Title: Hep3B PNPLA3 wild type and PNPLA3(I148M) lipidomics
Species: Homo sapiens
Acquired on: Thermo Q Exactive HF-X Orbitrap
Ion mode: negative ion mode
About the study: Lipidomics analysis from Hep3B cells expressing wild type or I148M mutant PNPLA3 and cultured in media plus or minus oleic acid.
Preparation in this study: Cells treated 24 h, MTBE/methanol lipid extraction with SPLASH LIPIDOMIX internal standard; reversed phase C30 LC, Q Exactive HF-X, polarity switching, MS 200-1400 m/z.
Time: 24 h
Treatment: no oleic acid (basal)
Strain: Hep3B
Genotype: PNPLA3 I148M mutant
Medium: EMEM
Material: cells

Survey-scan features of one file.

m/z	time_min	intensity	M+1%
243.066	0.95	3.0e5	-
651.238	0.95	2.9e5	-
215.071	0.95	2.7e5	-
449.140	0.95	2.6e5	-
895.352	0.96	2.2e5	-
384.935	0.98	3.7e5	-
414.169	0.99	3.3e5	-
212.979	1.00	3.5e5	-
440.158	1.00	3.4e5	-
425.140	1.00	3.2e5	-
303.570	1.00	2.7e5	-
306.678	1.00	2.5e5	-
255.066	1.02	3.8e5	-
516.218	1.05	2.9e5	-
447.106	1.05	2.9e5	-
206.972	1.06	2.3e5	-
539.132	1.06	1.6e5	-
249.978	1.08	1.7e5	-
241.996	1.09	1.5e5	-
365.107	1.11	2.2e5	-
683.184	1.11	1.9e5	-
843.278	1.11	1.3e5	-
314.112	1.11	9.8e4	-
553.147	1.11	8.7e4	-
546.201	1.11	8.5e4	-
210.884	1.12	3.6e5	-
524.169	1.12	3.3e5	30
212.881	1.12	3.0e5	-
423.162	1.12	2.7e5	25
232.986	1.12	2.4e5	-
847.326	1.12	9.3e4	-
221.154	1.12	8.6e4	-
349.201	1.12	7.1e4	-
227.981	1.12	6.6e4	-
579.067	1.14	8.4e4	-
660.221	1.14	7.8e4	-
419.129	1.14	7.7e4	-
207.931	1.14	7.2e4	-
401.179	1.14	6.8e4	-
348.954	1.14	6.2e4	-
742.288	1.14	5.6e4	-
368.961	1.14	5.2e4	-
441.079	1.15	1.6e5	-
630.211	1.15	1.3e5	-
1049.418	1.15	1.1e5	-
735.286	1.15	8.3e4	129
422.176	1.15	7.1e4	-
1155.458	1.15	7.1e4	-
411.184	1.15	6.0e4	-
297.153	1.17	2.0e5	-
294.179	1.17	1.3e5	-
661.203	1.17	7.9e4	-
239.128	1.18	3.8e5	-
418.127	1.18	2.7e5	-
407.169	1.18	2.2e5	-
517.219	1.18	1.2e5	-
220.147	1.18	6.6e4	-
894.350	1.18	5.9e4	-
356.075	1.18	4.7e4	-
425.176	1.18	4.0e4	-
301.100	1.18	3.8e4	-
637.223	1.18	3.7e4	-
391.119	1.20	1.9e5	-
788.307	1.20	1.4e5	87
1259.495	1.20	9.4e4	-
236.141	1.20	7.2e4	-
682.264	1.20	5.0e4	115
947.369	1.20	4.8e4	-
728.303	1.20	4.6e4	-
437.176	1.20	4.5e4	-
226.965	1.20	4.1e4	-
267.066	1.21	3.4e5	15
242.082	1.21	1.3e5	-
319.134	1.21	6.7e4	-
475.197	1.21	4.0e4	-
387.286	1.23	1.6e5	-
388.290	1.23	7.4e4	-
313.238	1.23	7.0e4	-
1366.537	1.23	5.3e4	-
1365.534	1.23	3.9e4	-
331.134	1.24	5.0e4	-
361.108	1.24	4.5e4	-
736.289	1.24	4.5e4	-
528.218	1.24	4.5e4	-
308.075	1.26	1.1e5	-
894.851	1.26	7.3e4	-
283.097	1.28	3.0e5	18
536.169	1.28	6.8e4	-
947.871	1.29	6.4e4	27
283.061	1.29	4.7e4	-
842.332	1.31	4.7e4	-
266.151	1.32	1.4e5	10
502.148	1.32	7.5e4	35
293.139	1.32	5.5e4	-
469.136	1.32	4.9e4	34
353.200	1.34	2.1e5	17
433.142	1.35	1.4e5	26
281.082	1.37	4.3e4	-
397.226	1.39	1.1e5	20
388.155	1.40	1.2e5	-
441.252	1.42	5.3e4	-
280.155	1.42	4.9e4	24
467.150	1.42	4.6e4	29
373.108	1.47	5.5e4	26
325.184	1.48	3.1e5	22
375.124	1.50	2.7e5	28
315.254	1.50	7.0e4	20
523.176	1.53	4.4e4	39
498.263	1.56	1.2e5	27
586.315	1.56	5.6e4	32
481.257	1.58	5.1e4	-
353.200	1.63	3.0e5	19
221.154	1.63	5.1e4	-
415.318	1.63	4.5e4	28
619.289	1.65	1.0e5	37
346.145	1.65	6.8e4	29
295.228	1.68	5.6e4	21
397.226	1.69	1.7e5	16
433.181	1.71	1.2e5	30
339.200	1.74	1.6e5	20
441.253	1.74	1.0e5	24
391.285	1.74	8.3e4	24
452.279	1.74	5.9e4	22
424.247	1.76	1.3e5	22
373.108	1.76	8.3e4	23
293.179	1.77	3.8e5	14
485.279	1.77	5.2e4	30
612.331	1.77	4.7e4	50
524.278	1.81	2.1e5	30
405.186	1.82	4.1e4	40
511.183	1.84	3.9e4	-
507.273	1.84	3.6e4	27
250.145	1.85	7.7e4	18
478.294	1.87	6.6e4	30
450.263	1.89	2.7e5	24
588.331	1.89	1.3e5	36
552.273	1.93	6.5e4	32
471.267	1.95	1.0e5	33
476.278	1.96	8.0e4	26
557.289	1.96	3.6e4	-
564.331	2.04	1.2e5	29
571.289	2.04	4.6e4	32
528.273	2.06	7.2e4	29
483.273	2.07	2.1e5	24
526.315	2.09	1.9e5	30
264.161	2.11	1.6e5	17
438.263	2.12	6.1e4	21
507.181	2.12	3.7e4	-
337.205	2.14	1.8e5	16
378.153	2.14	4.9e4	26
597.305	2.17	6.0e4	30
451.126	2.23	9.4e4	29
383.138	2.23	4.3e4	17
552.331	2.25	8.3e4	35
464.278	2.27	6.5e4	24
590.346	2.30	6.0e4	42
381.232	2.35	1.1e5	19
699.381	2.42	7.5e4	35
381.195	2.44	6.3e4	26
473.282	2.45	3.7e5	34
384.935	2.48	1.1e5	-
425.258	2.48	9.4e4	-
299.202	2.50	4.7e4	-
304.914	2.51	3.9e4	-
368.961	2.51	3.8e4	-
744.293	2.53	4.8e4	-
297.059	2.53	4.1e4	-
806.264	2.53	3.9e4	-
299.259	2.53	3.6e4	-
326.187	2.54	6.7e4	-
210.969	2.54	6.2e4	-
348.954	2.54	6.0e4	-
469.284	2.54	5.5e4	-
670.289	2.54	5.4e4	-
262.075	2.54	4.9e4	-
264.934	2.54	4.7e4	-
1035.663	2.56	8.9e4	54
676.306	2.56	7.9e4	-
359.071	2.56	4.8e4	-
608.358	2.56	3.8e4	-
608.318	2.57	3.0e5	27
540.566	2.57	7.6e4	-
430.068	2.57	5.9e4	-
250.964	2.57	4.8e4	-
555.155	2.57	4.4e4	-
812.281	2.57	4.4e4	-
214.459	2.59	1.2e5	-
540.369	2.59	8.6e4	-
401.082	2.59	6.3e4	-
536.688	2.59	4.6e4	-
212.964	2.59	4.5e4	-
302.828	2.59	4.4e4	-
520.265	2.60	2.5e5	25
255.233	2.60	1.5e5	-
947.611	2.60	1.2e5	39
582.236	2.60	6.3e4	-
588.253	2.60	5.3e4	-
344.979	2.60	4.4e4	-
230.955	2.60	3.9e4	-
301.100	2.60	3.8e4	-
